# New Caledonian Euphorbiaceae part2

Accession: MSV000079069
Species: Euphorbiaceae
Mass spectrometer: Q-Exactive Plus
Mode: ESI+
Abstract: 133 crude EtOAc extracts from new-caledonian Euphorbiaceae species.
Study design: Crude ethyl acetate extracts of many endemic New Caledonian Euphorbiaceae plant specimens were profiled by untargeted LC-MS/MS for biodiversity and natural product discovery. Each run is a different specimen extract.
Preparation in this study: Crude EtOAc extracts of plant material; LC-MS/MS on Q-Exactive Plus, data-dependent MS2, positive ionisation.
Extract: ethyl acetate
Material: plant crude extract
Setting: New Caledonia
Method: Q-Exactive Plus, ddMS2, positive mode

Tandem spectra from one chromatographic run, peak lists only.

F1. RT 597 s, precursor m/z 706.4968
major (above 10% of base peak): 551.328 / 496.269 / 495.266 / 439.203 / 383.141 | minor (below 10%): 440.207 / 57.071

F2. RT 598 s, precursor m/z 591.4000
major (above 10% of base peak): 591.397 / 535.334 / 534.337 / 479.271 / 478.275 / 477.271 / 423.207 / 422.212 / 421.210 / 307.167 / 306.164 / 290.140 / 289.137 / 250.101

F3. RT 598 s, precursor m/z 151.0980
major (above 10% of base peak): 151.098 / 134.071 / 124.087 / 111.080 / 110.072 / 109.077 | minor (below 10%): 97.077 / 84.056 / 83.061 / 82.066 / 69.045 / 68.050 / 68.033 / 67.030

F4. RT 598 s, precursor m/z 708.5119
major (above 10% of base peak): 551.329 / 497.273 / 496.270 / 495.266 / 440.207 / 439.204 / 383.141 | minor (below 10%): 552.332 / 441.209 / 384.143 / 327.078 / 57.071

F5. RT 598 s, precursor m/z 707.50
major (above 10% of base peak): 496.270 / 495.266 / 440.207 / 439.204 / 383.141 | minor (below 10%): 707.501 / 552.332 / 551.330 / 497.274 / 384.143 / 327.078 / 57.071

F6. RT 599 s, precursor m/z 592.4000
major (above 10% of base peak): 592.398 / 536.335 / 535.335 / 480.272 / 479.271 / 478.275 / 424.209 / 423.207 / 422.212 / 308.161 / 307.167 / 306.164 / 291.134 / 289.137

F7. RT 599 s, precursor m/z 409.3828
major (above 10% of base peak): 231.210 / 163.148 / 161.132 / 149.132 / 147.117 / 137.133 / 135.117 / 123.117 / 121.101 / 109.101 / 107.086 / 95.086 / 81.070 / 69.071

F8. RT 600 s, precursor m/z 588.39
major (above 10% of base peak): 533.334 / 477.272 / 421.209 / 365.146 / 309.084 / 306.163 / 289.137 / 250.101 / 233.074 / 231.098 | minor (below 10%): 287.121 / 247.180 / 175.148 / 57.071

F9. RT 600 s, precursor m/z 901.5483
major (above 10% of base peak): 623.250 / 622.242 / 564.233 / 563.229 | minor (below 10%): 624.253 / 579.263 / 562.219 / 550.216 / 549.211 / 519.240 / 491.207 / 490.196 / 489.192 / 64.094

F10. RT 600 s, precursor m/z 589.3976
major (above 10% of base peak): 589.397 / 533.335 / 477.272 / 421.210 / 306.164 / 289.137 | minor (below 10%): 534.337 / 478.278 / 365.147 / 309.084 / 250.101 / 247.181 / 233.075 / 231.099

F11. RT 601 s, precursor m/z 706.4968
major (above 10% of base peak): 551.329 / 496.270 / 495.267 / 439.204 / 383.141 | minor (below 10%): 440.207 / 57.071

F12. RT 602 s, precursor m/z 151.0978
major (above 10% of base peak): 151.098 / 134.071 / 124.087 / 111.079 / 110.072 / 109.076 | minor (below 10%): 110.083 / 97.076 / 84.056 / 83.061 / 82.066 / 69.045 / 68.050 / 67.030

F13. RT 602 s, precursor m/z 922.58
major (above 10% of base peak): 854.530 / 853.525 / 844.541 / 843.539 / 826.533 / 825.530 / 559.233 / 533.255 / 532.243 / 531.239 / 515.243 / 485.232 / 473.233 / 459.216

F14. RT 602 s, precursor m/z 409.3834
major (above 10% of base peak): 203.179 / 163.148 / 161.132 / 149.133 / 147.117 / 137.133 / 135.117 / 123.117 / 121.101 / 109.101 / 107.086 / 95.086 / 81.070 / 69.070

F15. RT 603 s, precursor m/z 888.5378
major (above 10% of base peak): 610.241 / 609.242 / 582.208 / 581.201 / 580.192 / 551.227 / 550.226 / 549.209 / 537.213 / 478.193 / 477.191 | minor (below 10%): 611.243 / 521.214 / 509.222

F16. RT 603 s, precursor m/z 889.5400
major (above 10% of base peak): 611.240 / 610.240 / 609.233 / 582.202 / 581.201 / 552.231 / 551.227 / 550.214 / 549.213 / 538.215 / 537.213 / 479.206 / 478.195 / 477.191

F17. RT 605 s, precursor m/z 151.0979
major (above 10% of base peak): 151.098 / 134.071 / 124.087 / 111.079 / 110.072 / 109.077 / 68.050 | minor (below 10%): 97.076 / 84.056 / 83.061 / 82.066 / 69.045 / 67.030 / 63.910

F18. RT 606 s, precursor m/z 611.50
major (above 10% of base peak): 217.122 / 166.094 / 165.091 | minor (below 10%): 551.228 / 479.208 / 311.294 / 205.122 / 203.106 / 181.122 / 163.112 / 111.044 / 89.060 / 71.086 / 57.071

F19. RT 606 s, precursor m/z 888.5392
major (above 10% of base peak): 610.242 / 609.234 / 582.209 / 581.202 / 580.194 / 551.229 / 550.218 / 549.214 / 537.214 / 477.192 | minor (below 10%): 578.215 / 521.183 / 509.224 / 478.196

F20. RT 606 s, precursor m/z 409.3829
major (above 10% of base peak): 203.179 / 191.179 / 163.148 / 161.132 / 149.133 / 137.132 / 135.117 / 123.117 / 121.101 / 109.101 / 107.086 / 95.086 / 81.070 / 69.070

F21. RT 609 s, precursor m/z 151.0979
major (above 10% of base peak): 151.098 / 134.071 / 124.087 / 111.079 / 110.072 / 109.076 | minor (below 10%): 110.083 / 97.076 / 84.056 / 83.061 / 82.066 / 69.045 / 68.050 / 67.030

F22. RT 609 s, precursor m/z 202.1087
major (above 10% of base peak): 202.109 / 161.082 / 120.056 | minor (below 10%): 179.093 / 175.098 / 162.089 / 134.071 / 121.064 / 119.061 / 102.092 / 95.061 / 93.045 / 79.030 / 68.050

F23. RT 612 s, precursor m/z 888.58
major (above 10% of base peak): 611.287 / 610.279 / 551.266 / 549.252 / 537.251 / 477.230 | minor (below 10%): 609.271 / 593.278 / 577.244 / 567.261 / 550.257 / 510.264 / 507.238 / 478.236

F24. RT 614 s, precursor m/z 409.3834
major (above 10% of base peak): 217.195 / 191.180 / 163.148 / 161.133 / 149.132 / 137.133 / 135.117 / 123.117 / 121.101 / 109.102 / 107.086 / 95.086 / 81.070 / 69.070

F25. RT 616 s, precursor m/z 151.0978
major (above 10% of base peak): 151.098 / 134.071 / 124.087 / 111.079 / 110.072 / 109.076 | minor (below 10%): 123.092 / 84.056 / 83.061 / 82.066 / 69.045 / 68.050 / 68.033 / 67.030

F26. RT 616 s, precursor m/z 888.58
major (above 10% of base peak): 611.286 / 610.279 / 551.266 / 477.229 | minor (below 10%): 609.272 / 593.276 / 577.245 / 567.261 / 550.257 / 549.251 / 537.250 / 510.264 / 507.239 / 478.235

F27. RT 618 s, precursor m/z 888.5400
major (above 10% of base peak): 611.287 / 610.274 / 609.233 / 582.208 / 581.201 / 551.269 / 550.220 / 549.209 / 537.215 / 477.182 | minor (below 10%): 593.276 / 580.195 / 567.264 / 523.238

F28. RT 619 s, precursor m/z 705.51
major (above 10% of base peak): 705.506 | minor (below 10%): 572.813 / 565.855 / 495.265 / 345.732 / 215.825 / 141.109 / 95.086 / 81.070

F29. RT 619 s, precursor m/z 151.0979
major (above 10% of base peak): 151.098 / 134.071 / 124.087 / 111.079 / 110.072 / 109.076 | minor (below 10%): 135.092 / 95.061 / 84.056 / 83.061 / 82.066 / 69.045 / 68.050 / 67.030

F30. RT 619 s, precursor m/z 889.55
major (above 10% of base peak): 611.291 / 610.239 / 609.233 / 582.201 / 581.201 / 552.226 / 551.221 / 550.216 / 549.214 / 538.212 / 537.210 / 479.206 / 478.191 / 477.188

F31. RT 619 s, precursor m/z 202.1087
major (above 10% of base peak): 202.109 / 161.082 / 120.056 | minor (below 10%): 179.093 / 175.098 / 162.088 / 134.071 / 121.064 / 102.092 / 95.061 / 93.045 / 79.029 / 68.050

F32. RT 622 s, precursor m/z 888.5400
major (above 10% of base peak): 611.288 / 610.271 / 609.233 / 582.209 / 581.202 / 551.271 / 550.219 / 549.211 / 537.215 / 477.182 | minor (below 10%): 580.194 / 567.264 / 521.185 / 479.201

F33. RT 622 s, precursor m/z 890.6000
major (above 10% of base peak): 612.291 / 611.286 / 610.280 / 552.273 / 551.269 / 478.241 / 477.234 | minor (below 10%): 613.291 / 582.205 / 567.259 / 553.277 / 538.260 / 537.253 / 507.240

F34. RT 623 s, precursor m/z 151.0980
major (above 10% of base peak): 151.098 / 134.071 / 124.087 / 111.079 / 110.072 / 109.077 / 68.050 | minor (below 10%): 122.072 / 110.083 / 84.056 / 83.061 / 82.066 / 69.045 / 67.030

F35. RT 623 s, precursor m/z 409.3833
major (above 10% of base peak): 314.818 / 308.807 / 205.195 / 203.180 / 191.179 / 149.133 / 135.117 / 123.117 / 121.101 / 109.102 / 107.086 / 95.086 / 81.070 / 69.071

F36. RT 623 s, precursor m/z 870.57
major (above 10% of base peak): 593.276 / 592.268 / 533.255 / 519.239 / 459.218 | minor (below 10%): 591.261 / 577.246 / 532.247 / 531.239 / 520.244 / 492.252 / 491.245 / 461.232 / 460.224

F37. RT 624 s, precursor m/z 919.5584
major (above 10% of base peak): 563.266 / 549.252 / 535.265 / 531.241 / 519.281 / 518.230 / 505.263 / 504.251 / 503.244 / 492.249 / 491.244 / 477.272 / 475.211 / 420.231

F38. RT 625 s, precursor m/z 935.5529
major (above 10% of base peak): 579.261 / 551.260 / 535.277 / 534.229 / 507.276 / 504.250 / 503.244 / 493.224 / 492.205 / 465.229 / 461.234 / 452.222 / 448.269 / 420.231

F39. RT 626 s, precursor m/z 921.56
major (above 10% of base peak): 564.268 / 563.265 / 536.266 / 535.275 / 520.284 / 506.266 / 505.258 / 504.250 / 493.252 / 492.247 / 491.243 / 478.273 / 477.274 / 476.211

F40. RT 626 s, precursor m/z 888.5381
major (above 10% of base peak): 610.241 / 609.240 / 582.208 / 581.201 / 580.194 / 551.234 / 550.230 / 549.208 / 537.212 / 478.192 / 477.190 | minor (below 10%): 611.270 / 521.213 / 521.184

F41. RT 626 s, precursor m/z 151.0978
major (above 10% of base peak): 151.098 / 134.071 / 124.087 / 111.079 / 110.072 / 109.076 | minor (below 10%): 97.076 / 95.061 / 84.056 / 83.061 / 82.066 / 69.045 / 68.050 / 67.030

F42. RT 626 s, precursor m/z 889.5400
major (above 10% of base peak): 611.259 / 610.240 / 609.234 / 582.201 / 581.201 / 580.194 / 551.222 / 550.214 / 549.213 / 538.216 / 537.212 / 521.183 / 478.192 / 477.190

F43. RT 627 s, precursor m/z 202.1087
major (above 10% of base peak): 202.109 / 161.082 / 120.056 | minor (below 10%): 179.093 / 175.098 / 162.089 / 134.071 / 121.064 / 119.061 / 102.092 / 95.061 / 93.045 / 79.030 / 68.050

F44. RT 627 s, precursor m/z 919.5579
major (above 10% of base peak): 563.265 / 549.248 / 535.279 / 531.238 / 519.280 / 518.230 / 505.261 / 504.251 / 503.245 / 492.249 / 491.244 / 477.271 / 475.211 / 420.231

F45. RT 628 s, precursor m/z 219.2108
major (above 10% of base peak): 219.210 / 163.148 / 149.132 / 135.117 / 123.117 / 121.101 / 109.101 / 107.086 / 97.101 / 95.086 / 93.070 / 83.086 / 81.070 / 69.070

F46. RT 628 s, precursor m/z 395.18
major (above 10% of base peak): 311.117 / 182.154 / 98.097 | minor (below 10%): 312.120 / 294.091 / 177.164 / 147.117 / 109.101 / 99.100 / 96.081 / 95.086 / 81.070 / 69.071 / 57.071

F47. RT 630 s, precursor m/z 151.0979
major (above 10% of base peak): 151.098 / 134.071 / 124.087 / 111.079 / 110.072 / 109.076 | minor (below 10%): 122.072 / 95.061 / 84.056 / 83.061 / 82.066 / 69.045 / 68.050 / 67.030

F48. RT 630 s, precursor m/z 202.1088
major (above 10% of base peak): 202.109 / 161.082 / 120.056 | minor (below 10%): 179.093 / 175.098 / 162.090 / 134.071 / 121.064 / 119.061 / 102.092 / 95.061 / 93.045 / 79.030 / 63.951

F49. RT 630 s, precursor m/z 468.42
major (above 10% of base peak): 468.422 / 152.143 / 147.116 / 135.117 / 123.117 / 121.101 / 109.101 / 107.086 / 95.086 / 93.070 / 84.081 / 81.070 / 69.070 / 67.055

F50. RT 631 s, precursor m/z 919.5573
major (above 10% of base peak): 651.281 / 563.266 / 535.264 / 519.286 / 518.231 / 504.249 / 503.245 / 492.249 / 491.244 / 477.262 / 475.211 / 452.221 / 420.231 / 63.924

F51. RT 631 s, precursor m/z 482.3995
major (above 10% of base peak): 482.399 / 439.840 / 138.091 / 135.117 / 133.101 / 121.101 / 109.102 / 107.086 / 96.081 / 95.086 / 93.070 / 81.070 / 79.055 / 69.071

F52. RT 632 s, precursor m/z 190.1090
major (above 10% of base peak): 190.108 / 173.082 / 163.098 / 150.090 / 149.082 / 148.087 / 122.072 / 111.080 / 110.072 / 108.056 / 107.061 / 80.050 / 67.030 / 66.034

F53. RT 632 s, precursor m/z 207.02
major (above 10% of base peak): 137.082 / 133.975 / 115.964 | minor (below 10%): 184.002 / 179.093 / 165.114 / 165.077 / 164.119 / 161.082 / 116.972 / 112.087 / 110.072 / 97.076 / 95.061

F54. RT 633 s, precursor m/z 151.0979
major (above 10% of base peak): 151.098 / 134.071 / 124.087 / 111.079 / 110.072 / 109.076 | minor (below 10%): 95.061 / 84.056 / 83.061 / 82.066 / 69.045 / 68.050 / 67.030 / 63.913

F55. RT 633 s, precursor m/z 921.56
major (above 10% of base peak): 564.268 / 563.265 / 536.264 / 520.279 / 519.227 / 518.229 / 504.250 / 503.245 / 492.247 / 491.243 / 476.213 / 475.212 / 311.294 / 89.060

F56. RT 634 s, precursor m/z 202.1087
major (above 10% of base peak): 202.109 / 161.082 / 120.056 | minor (below 10%): 179.093 / 175.098 / 162.088 / 134.071 / 121.064 / 119.061 / 114.956 / 102.092 / 95.061 / 93.045 / 79.030

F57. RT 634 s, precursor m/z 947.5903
major (above 10% of base peak): 651.282 / 619.255 / 609.270 / 608.260 / 592.264 / 591.260 / 581.277 / 575.265 / 563.265 / 559.234 / 545.255 / 535.231 / 531.240 / 515.243

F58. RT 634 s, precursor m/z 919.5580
major (above 10% of base peak): 651.280 / 563.266 / 535.263 / 535.238 / 531.240 / 521.215 / 519.274 / 518.231 / 503.245 / 491.244 / 477.264 / 475.212 / 452.221 / 420.231

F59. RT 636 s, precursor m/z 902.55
major (above 10% of base peak): 825.531 / 635.286 / 591.260 / 547.273 / 533.255 / 520.246 / 519.238 / 515.244 / 505.221 / 492.252 / 473.234 / 461.233 / 460.225 / 459.217

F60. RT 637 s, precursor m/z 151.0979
major (above 10% of base peak): 151.098 / 134.071 / 124.087 / 111.079 / 110.072 / 109.077 / 69.045 / 68.050 | minor (below 10%): 95.061 / 84.056 / 83.061 / 82.066 / 68.033 / 67.030

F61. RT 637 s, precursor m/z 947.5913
major (above 10% of base peak): 651.281 / 619.256 / 609.271 / 608.263 / 592.264 / 591.260 / 581.277 / 575.267 / 563.266 / 559.234 / 545.254 / 535.232 / 531.241 / 515.246

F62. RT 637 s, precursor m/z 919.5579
major (above 10% of base peak): 659.286 / 591.260 / 559.234 / 532.243 / 531.239 / 515.244 / 513.228 / 504.251 / 503.245 / 485.233 / 476.261 | minor (below 10%): 599.266 / 560.238 / 541.224

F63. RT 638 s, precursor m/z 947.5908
major (above 10% of base peak): 651.281 / 620.258 / 619.254 / 610.274 / 609.270 / 592.263 / 591.260 / 575.265 / 564.270 / 563.266 / 559.234 / 532.245 / 531.239 / 515.244

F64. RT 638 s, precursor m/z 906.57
major (above 10% of base peak): 828.540 / 827.537 / 548.275 / 521.246 / 520.242 / 519.237 / 507.227 / 506.223 / 494.258 / 493.255 / 492.252 / 462.233 / 461.228 / 460.224

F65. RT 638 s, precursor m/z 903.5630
major (above 10% of base peak): 825.531 / 635.287 / 606.284 / 593.276 / 547.271 / 533.255 / 520.245 / 519.239 / 505.222 / 492.252 / 473.233 / 461.231 / 460.226 / 459.218

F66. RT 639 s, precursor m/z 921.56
major (above 10% of base peak): 592.263 / 591.260 / 560.237 / 559.234 / 533.245 / 532.242 / 531.239 / 516.247 / 515.242 / 514.230 / 504.249 / 486.238 / 485.233 / 477.264

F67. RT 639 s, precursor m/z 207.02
major (above 10% of base peak): 137.082 / 133.975 / 115.964 | minor (below 10%): 189.114 / 184.002 / 179.093 / 165.114 / 165.077 / 156.991 / 148.087 / 124.087 / 116.973 / 95.061

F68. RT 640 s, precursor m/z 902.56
major (above 10% of base peak): 825.532 / 635.286 / 606.284 / 575.266 / 547.272 / 533.255 / 520.246 / 519.239 / 505.221 / 492.252 / 473.234 / 461.233 / 460.226 / 459.217

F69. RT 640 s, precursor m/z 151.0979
major (above 10% of base peak): 151.098 / 134.071 / 124.087 / 111.080 / 110.072 / 109.077 / 69.045 | minor (below 10%): 84.056 / 83.061 / 82.066 / 68.050 / 68.033 / 67.030 / 63.904

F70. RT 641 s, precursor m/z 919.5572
major (above 10% of base peak): 592.264 / 591.260 / 560.237 / 559.234 / 532.242 / 531.239 / 515.244 / 513.228 / 504.250 / 503.244 / 485.233 / 476.259 | minor (below 10%): 659.286 / 477.268

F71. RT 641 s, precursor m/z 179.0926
major (above 10% of base peak): 179.093 / 138.102 / 137.082 / 136.087 / 110.071 / 97.040 / 95.061 / 56.014 | minor (below 10%): 162.102 / 161.082 / 155.975 / 112.087 / 97.077 / 68.050

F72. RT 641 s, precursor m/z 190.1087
major (above 10% of base peak): 190.108 / 173.082 / 163.098 / 150.090 / 149.082 / 148.087 / 122.071 / 111.079 / 108.056 / 107.061 / 95.061 / 80.050 / 67.030 / 66.034

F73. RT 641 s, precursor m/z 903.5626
major (above 10% of base peak): 825.532 / 635.287 / 593.276 / 547.271 / 533.255 / 531.240 / 520.245 / 519.239 / 505.220 / 492.252 / 473.233 / 461.231 / 460.225 / 459.217

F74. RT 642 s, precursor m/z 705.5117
major (above 10% of base peak): 705.509 | minor (below 10%): 593.968 / 305.351 / 95.086 / 65.038

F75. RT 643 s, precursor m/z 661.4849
major (above 10% of base peak): 661.485 | minor (below 10%): 605.196 / 459.735 / 192.855 / 151.075 / 129.049 / 95.087 / 72.081 / 57.071

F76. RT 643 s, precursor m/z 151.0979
major (above 10% of base peak): 151.098 / 134.071 / 124.087 / 111.079 / 110.072 / 109.077 / 69.045 | minor (below 10%): 97.076 / 84.056 / 83.061 / 82.066 / 68.050 / 68.033 / 67.030

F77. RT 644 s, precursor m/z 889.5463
major (above 10% of base peak): 593.239 / 561.213 / 534.219 / 533.218 / 517.224 / 505.222 / 487.213 | minor (below 10%): 611.250 / 551.225 / 549.208 / 543.203 / 523.238 / 515.205 / 506.229

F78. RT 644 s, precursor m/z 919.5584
major (above 10% of base peak): 592.263 / 591.260 / 559.234 / 545.255 / 541.224 / 532.244 / 531.239 / 515.245 / 513.229 / 504.250 / 503.244 / 485.234 / 476.260 / 465.228

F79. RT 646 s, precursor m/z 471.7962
major (above 10% of base peak): 445.233 / 109.102 / 60.892 / 53.989

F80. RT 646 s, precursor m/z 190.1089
major (above 10% of base peak): 190.108 / 173.082 / 163.098 / 150.091 / 149.082 / 148.087 / 122.072 / 110.072 / 108.056 / 107.061 / 81.045 / 80.050 / 67.030 / 66.034

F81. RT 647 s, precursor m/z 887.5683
major (above 10% of base peak): 887.565 / 828.550 / 827.547 / 594.281 / 593.276 / 592.268 / 575.265 / 549.253 / 534.260 / 533.255 / 515.245 / 473.233 / 460.223 / 459.217

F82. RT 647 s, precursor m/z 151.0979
major (above 10% of base peak): 151.098 / 134.071 / 124.087 / 111.079 / 110.072 / 109.077 / 69.045 / 68.050 / 67.030 | minor (below 10%): 110.083 / 84.056 / 83.061 / 68.033 / 63.900

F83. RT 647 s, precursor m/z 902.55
major (above 10% of base peak): 825.531 / 661.301 / 601.281 / 575.265 / 547.271 / 519.237 / 515.244 / 503.244 / 492.252 / 487.250 / 473.234 / 460.225 / 459.217 | minor (below 10%): 660.295

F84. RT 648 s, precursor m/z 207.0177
major (above 10% of base peak): 137.082 / 133.975 / 115.964 | minor (below 10%): 184.002 / 179.093 / 165.113 / 161.082 / 148.087 / 142.975 / 124.087 / 116.972 / 112.087 / 110.072 / 95.061

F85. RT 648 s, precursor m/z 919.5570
major (above 10% of base peak): 591.260 / 559.234 / 553.241 / 535.230 / 532.243 / 531.239 / 519.236 / 518.229 / 515.247 / 504.254 / 503.245 / 485.234 / 476.266 / 475.210

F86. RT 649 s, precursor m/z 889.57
major (above 10% of base peak): 889.572 / 829.553 / 828.550 / 810.539 / 594.278 / 593.275 / 576.268 / 534.259 / 533.259 / 474.237 / 473.233 / 461.229 / 460.221 / 459.217

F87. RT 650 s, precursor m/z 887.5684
major (above 10% of base peak): 887.567 / 828.550 / 827.547 / 809.535 / 593.276 / 575.265 / 547.272 / 533.255 / 517.261 / 515.244 / 487.251 / 473.234 / 460.223 / 459.218

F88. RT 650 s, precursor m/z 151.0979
major (above 10% of base peak): 151.098 / 134.071 / 124.087 / 111.079 / 110.072 / 109.077 | minor (below 10%): 110.083 / 84.056 / 83.061 / 82.066 / 69.045 / 68.050 / 68.033 / 67.030

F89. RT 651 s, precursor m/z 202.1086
major (above 10% of base peak): 202.109 / 161.082 / 120.056 | minor (below 10%): 179.093 / 175.098 / 162.088 / 134.071 / 121.064 / 119.060 / 114.956 / 102.092 / 95.061 / 93.045 / 79.030

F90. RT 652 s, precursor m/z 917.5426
major (above 10% of base peak): 621.235 / 593.240 / 579.224 / 562.217 / 561.213 / 553.240 / 552.236 / 551.229 / 535.234 / 518.227 / 517.224 / 507.242 / 479.205 | minor (below 10%): 508.246

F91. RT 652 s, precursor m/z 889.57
major (above 10% of base peak): 889.573 / 829.552 / 828.550 / 810.541 / 594.279 / 593.274 / 576.268 / 534.258 / 533.257 / 516.248 / 474.237 / 473.234 / 461.229 / 460.221
